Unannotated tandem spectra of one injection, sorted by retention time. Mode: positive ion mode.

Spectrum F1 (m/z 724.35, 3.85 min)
98.85	7
175.13	7
246.79	9
251.16	6
269.62	7
279.15	5
310.24	6
319.04	8
331.54	8
342.91	7
344.15	7
345.28	10
379.93	7
384.21	7
386.21	6
401.82	7
413.16	5
419.17	6
432.84	5
437.19	100
438.20	36
439.21	5
451.30	7
521.61	6
529.94	5
548.80	6
567.09	6
576.09	6
590.92	7
599.97	6
625.41	6
648.22	7
689.04	6
691.47	7
721.40	5
724.37	7

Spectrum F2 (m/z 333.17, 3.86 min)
85.60	6
91.77	4
135.12	4
140.14	4
143.48	7
167.04	4
179.96	8
181.14	5
195.14	4
203.10	5
214.92	5
232.93	7
237.10	4
240.05	4
240.98	4
255.90	4
257.05	4
257.98	14
260.08	4
260.77	4
261.09	5
262.93	5
265.64	4
267.24	4
290.01	5
291.43	5
293.93	5
313.27	5
317.22	7
321.06	4
326.15	5
326.33	5
330.16	4
331.19	10
333.03	4
333.20	100

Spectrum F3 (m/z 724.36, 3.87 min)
79.76	6
101.01	8
136.97	6
195.18	9
207.07	10
259.06	6
281.11	6
288.21	6
288.91	6
333.19	7
349.18	7
384.85	7
417.19	5
437.14	14
437.19	100
437.98	6
438.19	60
438.80	7
441.29	7
451.97	10
566.80	7
574.54	10
593.79	6
596.82	6
601.07	6
610.41	7
611.77	7
623.35	6
628.23	7
629.16	6
659.71	7
707.38	7
721.44	6

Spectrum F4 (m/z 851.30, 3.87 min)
147.41	10
187.04	9
233.94	8
241.11	9
243.11	8
250.13	8
291.10	7
437.20	100
438.19	61
438.23	11
439.20	9
440.20	18
440.89	8
441.20	8
467.13	7
513.10	9
609.81	8
615.91	11
625.83	7
637.13	8
649.70	8
678.04	10
682.71	8
684.70	7
736.33	8
745.29	10
749.72	8
756.21	8
760.51	8
785.67	5
785.89	9
789.70	11
808.00	9
808.05	8
826.98	8
849.04	7

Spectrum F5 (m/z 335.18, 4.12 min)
57.83	8
121.07	10
129.99	8
142.09	8
150.11	10
163.00	8
166.65	7
197.97	9
201.14	9
204.14	8
205.10	8
211.11	8
235.13	10
237.06	8
238.42	7
239.17	7
243.02	7
243.34	9
257.97	9
258.29	7
260.07	7
263.16	7
265.92	7
266.74	7
274.18	7
279.94	9
280.48	9
281.44	8
291.96	12
297.22	8
306.18	8
317.22	9
329.95	8
331.43	8
333.20	17
335.22	100

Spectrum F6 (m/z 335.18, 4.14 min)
76.09	4
101.95	5
127.99	6
133.22	5
165.55	6
167.09	5
179.96	5
189.03	5
210.15	5
217.12	5
233.94	5
245.95	5
255.17	5
256.29	6
257.11	8
257.99	5
272.93	5
273.90	6
278.06	6
280.88	5
295.95	6
299.21	5
303.41	5
305.42	5
307.93	5
309.84	5
310.94	5
317.21	7
318.24	5
321.07	6
322.08	5
327.13	5
333.16	5
333.20	13
335.08	5
335.22	100

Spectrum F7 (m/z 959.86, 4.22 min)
167.11	5
229.13	5
261.14	7
357.88	7
476.68	6
501.00	5
567.27	5
602.80	5
621.24	8
713.95	6
720.09	5
763.34	5
786.76	6
788.58	6
814.38	6
817.33	6
819.73	6
833.26	6
848.77	5
858.84	5
864.64	12
867.21	5
874.83	6
875.47	5
876.78	5
880.37	6
881.19	5
900.75	5
903.24	5
904.92	6
909.64	5
910.76	5
914.73	6
959.76	5
959.96	100
960.10	8

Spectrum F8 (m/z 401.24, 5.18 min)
60.51	10
94.23	7
235.13	7
254.87	7
255.22	7
259.97	10
271.18	7
284.93	8
285.88	7
288.06	8
301.22	7
302.24	8
310.35	7
312.92	7
319.89	7
322.05	7
323.97	7
327.88	7
329.91	7
332.53	7
335.20	7
336.68	9
338.41	9
338.65	7
339.87	7
339.92	9
344.14	8
349.16	8
353.43	7
360.88	7
363.05	9
363.25	10
375.27	7
376.88	7
399.31	11
401.29	100

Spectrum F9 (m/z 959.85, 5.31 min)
273.06	7
318.24	7
334.22	7
338.27	9
434.86	6
441.30	8
443.16	7
592.75	7
638.97	7
741.67	8
758.80	6
773.13	9
775.48	10
809.34	7
816.11	7
835.24	6
856.45	8
859.24	7
861.68	7
863.25	7
866.24	7
868.47	7
870.51	7
870.78	6
872.76	8
876.17	6
876.23	7
881.73	7
897.34	9
897.61	7
912.77	9
920.87	7
922.91	6
937.46	8
959.49	6
959.96	100

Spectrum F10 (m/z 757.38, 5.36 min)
160.08	9
208.08	8
213.13	7
236.81	12
262.95	7
273.05	8
293.05	9
321.11	8
339.28	9
368.28	8
414.89	8
421.92	7
435.19	8
441.31	7
584.06	7
599.77	8
618.80	9
660.20	9
669.76	9
670.67	8
671.08	7
672.03	9
676.26	10
678.82	8
681.03	12
682.33	9
684.73	8
691.74	7
710.80	8
713.06	11
729.50	10
752.54	8
753.41	7
755.29	7
757.47	100
757.56	8

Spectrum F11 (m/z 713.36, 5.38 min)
180.10	8
226.95	8
294.93	11
297.23	8
301.17	9
323.16	8
339.14	8
395.01	9
430.86	8
430.91	8
459.20	8
460.20	11
490.34	8
507.86	11
515.26	8
536.44	10
545.20	7
550.04	8
579.75	8
590.82	9
592.75	8
595.97	8
606.93	9
611.38	8
618.81	7
626.73	11
628.55	8
645.13	7
650.23	7
651.23	9
654.55	8
666.82	7
669.03	8
669.35	10
675.43	7
713.44	100

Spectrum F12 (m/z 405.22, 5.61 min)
81.28	3
156.08	4
156.44	4
188.06	4
197.02	4
200.95	3
204.56	6
247.14	4
269.07	3
273.98	5
292.18	4
294.24	8
318.14	4
325.54	3
334.85	3
342.90	4
347.21	4
347.36	4
348.21	5
348.50	6
358.85	4
359.28	4
360.24	4
360.89	4
361.87	4
362.85	6
363.20	4
364.65	4
365.04	4
378.01	4
386.15	4
389.34	4
390.27	5
403.20	4
405.14	4
405.26	100

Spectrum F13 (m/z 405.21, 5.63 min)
132.80	4
146.27	4
147.03	4
157.06	5
224.91	3
226.95	3
240.25	4
250.13	4
251.24	4
254.02	4
277.13	4
277.99	4
279.98	4
289.43	4
291.16	4
292.90	3
293.16	3
294.24	4
313.22	4
319.99	4
321.76	5
326.17	6
332.39	4
336.18	4
336.83	4
345.17	4
359.22	4
360.90	5
376.95	5
386.48	4
388.03	6
390.67	6
402.29	4
403.25	12
404.96	4
405.26	100

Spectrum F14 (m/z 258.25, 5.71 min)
51.39	8
105.01	8
114.72	9
124.99	15
126.57	8
127.07	11
136.75	14
139.89	8
156.08	11
162.97	10
164.12	11
175.09	10
178.99	10
180.99	9
189.16	8
191.95	10
197.97	10
201.18	8
206.15	10
207.63	10
208.17	9
213.18	10
213.49	9
216.95	10
219.09	10
221.08	8
225.12	8
232.94	8
240.27	12
245.13	10
252.95	9
256.30	19
257.90	9
257.96	17
258.17	8
258.28	100

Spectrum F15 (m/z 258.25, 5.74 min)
58.67	8
97.07	7
108.09	10
110.97	9
127.15	7
136.87	7
153.12	9
165.16	8
173.42	9
180.98	7
185.13	7
185.92	8
188.16	8
188.99	8
205.07	9
207.18	12
207.63	7
213.43	7
215.20	7
218.93	7
219.11	8
223.10	8
228.12	7
232.85	8
233.09	8
234.94	7
236.95	10
237.13	10
239.37	8
240.03	7
243.61	7
249.03	7
256.26	8
257.95	11
258.14	7
258.28	100

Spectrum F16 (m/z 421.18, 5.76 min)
195.07	8
210.11	8
220.94	8
221.06	7
222.91	7
226.95	8
231.41	8
281.85	9
288.92	21
296.23	8
298.88	9
307.43	9
315.40	8
319.11	8
321.15	14
324.89	8
325.87	8
342.24	11
345.17	8
348.91	7
351.09	9
354.85	8
358.01	8
358.16	7
371.33	7
376.25	8
377.53	7
382.15	7
382.92	7
386.30	8
389.04	8
390.05	9
401.08	7
401.15	8
421.23	100
421.30	17

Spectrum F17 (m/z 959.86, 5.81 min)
149.95	6
162.06	6
181.94	5
515.34	6
519.44	5
569.37	5
570.86	6
657.05	5
678.18	7
685.37	6
690.84	5
701.66	7
720.22	7
730.16	6
759.68	5
789.38	7
814.65	5
820.62	6
829.27	7
840.33	7
843.42	7
851.84	7
852.49	6
855.28	6
861.10	6
865.26	6
865.80	5
867.59	5
875.65	6
878.68	5
884.70	5
887.49	6
896.88	6
959.46	5
959.84	5
959.97	100

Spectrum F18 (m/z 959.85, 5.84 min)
273.06	7
279.16	10
288.92	7
316.11	9
349.19	7
366.03	10
372.17	8
437.19	8
448.05	10
545.34	8
664.73	8
688.35	8
696.72	10
717.79	9
737.66	11
752.98	8
793.89	7
794.27	10
797.29	9
808.17	12
820.85	9
831.41	8
849.17	9
852.69	8
858.71	7
863.91	8
867.11	9
869.69	12
877.01	10
884.74	11
885.34	8
894.23	7
900.37	8
940.98	9
959.84	19
959.96	100

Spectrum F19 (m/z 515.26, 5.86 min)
118.91	7
153.07	6
231.12	5
321.13	7
337.16	6
355.24	5
357.84	4
363.15	5
364.71	4
369.14	5
380.28	4
399.15	5
401.86	6
402.89	5
413.28	5
419.18	5
422.36	6
423.16	6
423.38	6
425.34	4
425.41	5
431.64	6
435.16	5
436.84	4
441.85	6
450.18	4
454.01	5
456.39	6
468.90	5
484.10	6
485.44	6
487.22	6
495.22	7
496.69	6
513.34	5
515.32	100

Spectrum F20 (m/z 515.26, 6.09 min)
117.05	6
141.01	5
158.41	6
216.12	5
226.95	5
239.13	6
259.20	5
264.08	5
272.54	6
275.20	5
311.05	7
312.82	4
317.13	5
320.25	5
322.87	5
328.96	7
338.95	5
347.22	6
361.17	5
374.86	5
376.88	5
381.27	6
400.92	5
402.84	5
420.91	5
422.98	5
430.23	5
433.12	5
435.05	5
456.22	5
466.02	5
469.15	7
490.63	7
495.21	6
511.94	5
515.32	100

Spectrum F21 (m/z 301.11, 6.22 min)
109.20	7
133.06	5
153.06	5
162.07	6
185.16	8
193.12	6
194.91	6
196.12	6
201.11	6
212.68	6
214.05	5
216.16	7
225.59	7
226.67	5
230.03	6
232.13	9
245.08	10
252.92	6
254.65	5
257.66	6
258.29	9
259.29	7
261.19	5
269.95	7
274.15	5
276.11	5
277.00	7
278.90	6
281.05	5
297.28	6
298.36	8
299.07	5
299.13	6
299.34	7
300.88	6
301.14	100

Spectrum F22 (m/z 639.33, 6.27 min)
158.06	5
181.12	3
215.16	4
263.05	3
276.92	5
310.41	4
324.87	4
337.15	3
355.29	3
365.28	3
380.89	4
424.27	3
455.22	4
460.33	3
467.33	4
477.85	3
502.51	4
515.33	3
533.28	5
546.13	5
546.79	3
551.36	4
551.65	3
559.83	3
560.29	4
565.74	3
567.27	3
571.70	3
575.79	3
577.04	4
588.88	3
590.18	3
605.78	3
637.51	3
639.28	7
639.41	100

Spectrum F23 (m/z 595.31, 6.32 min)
135.06	2
184.11	3
199.09	3
200.10	4
227.01	3
239.17	3
264.16	3
279.17	4
301.96	3
302.16	3
313.13	3
352.29	3
379.34	3
434.37	3
456.81	2
459.17	3
459.91	3
462.29	3
468.92	3
472.31	3
474.31	3
474.50	3
483.30	3
494.27	3
495.30	3
508.98	3
509.28	3
514.80	4
519.79	3
532.78	3
535.85	2
545.81	3
546.81	3
547.28	3
574.10	3
595.38	100

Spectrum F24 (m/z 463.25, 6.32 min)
97.25	6
127.03	7
188.07	6
191.12	6
226.95	7
251.17	6
263.51	6
265.09	7
277.87	7
286.02	6
320.84	9
348.18	6
361.64	6
405.27	6
461.27	7
463.07	5
463.30	100
463.39	5

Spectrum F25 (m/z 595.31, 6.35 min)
107.08	3
139.15	4
155.07	4
171.07	4
185.08	4
200.10	4
211.08	4
218.07	3
230.12	4
243.12	4
265.26	4
332.79	5
344.92	4
352.28	4
352.54	5
362.82	4
364.38	4
367.76	4
396.84	4
407.22	5
433.38	4
470.71	4
484.36	4
488.85	4
492.09	4
492.34	4
506.17	4
510.27	4
515.33	4
530.79	5
536.51	4
548.59	4
563.69	4
595.38	100
595.49	4
595.68	4

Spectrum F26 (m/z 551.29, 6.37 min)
134.19	5
155.07	5
163.78	6
170.10	4
175.48	4
199.10	10
215.09	5
226.96	6
231.00	6
245.23	4
264.89	5
292.12	4
296.17	4
303.15	4
305.15	4
312.15	4
362.93	6
363.24	4
381.86	4
396.15	4
401.07	4
405.15	5
420.16	4
420.31	6
425.22	6
429.20	4
433.18	4
441.29	4
465.25	4
467.28	4
493.79	4
503.84	4
510.56	4
529.07	4
532.36	4
551.36	100

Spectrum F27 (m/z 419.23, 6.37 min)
69.62	4
127.15	5
146.11	6
155.07	4
171.08	5
182.98	4
195.60	5
196.33	7
205.08	5
220.99	6
221.96	8
275.16	4
292.13	4
306.88	5
307.08	5
308.27	5
309.29	5
323.61	4
325.27	4
341.35	5
347.12	4
349.94	4
353.04	5
357.23	6
373.47	5
380.88	5
391.12	4
392.21	5
393.19	4
401.17	4
405.60	5
406.40	4
415.18	4
417.24	5
419.18	11
419.28	100

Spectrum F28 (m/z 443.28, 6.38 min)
70.67	7
119.09	7
165.09	5
173.79	7
174.03	8
247.20	9
261.16	6
286.49	6
288.94	9
315.18	21
317.20	6
352.65	10
363.21	9
373.17	7
377.85	6
381.18	8
392.00	8
409.01	9
410.86	10
425.81	7
435.39	6
441.28	11
441.31	22
441.40	8
443.22	7
443.33	100

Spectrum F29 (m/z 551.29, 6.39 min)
62.38	2
135.06	4
135.63	2
186.09	3
199.09	2
200.10	2
214.91	2
247.91	2
265.17	2
271.15	2
277.18	2
354.82	2
355.76	2
363.26	2
369.35	2
387.24	2
400.39	2
404.28	2
426.73	2
457.18	2
457.81	2
461.51	2
465.89	2
466.14	2
473.81	2
482.18	2
486.36	2
487.86	2
493.83	2
495.79	2
506.55	2
532.01	2
549.35	3
550.94	2
551.26	2
551.36	100

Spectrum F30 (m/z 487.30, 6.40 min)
112.76	5
121.07	8
133.09	8
163.11	6
165.09	6
169.27	8
219.65	8
221.14	7
247.20	8
266.67	6
308.34	7
335.25	6
336.67	8
350.90	5
355.61	6
359.20	32
360.21	11
365.14	7
394.83	6
408.17	6
413.53	6
472.27	6
483.00	6
485.27	6
485.35	9
487.36	100

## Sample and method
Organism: Cyanobacteria
Acquired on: maXis
Preparation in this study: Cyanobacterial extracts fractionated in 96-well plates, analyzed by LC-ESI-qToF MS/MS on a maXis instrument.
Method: LC-ESI-qToF MS/MS, maXis
Study: Cyanobacteria
Accession: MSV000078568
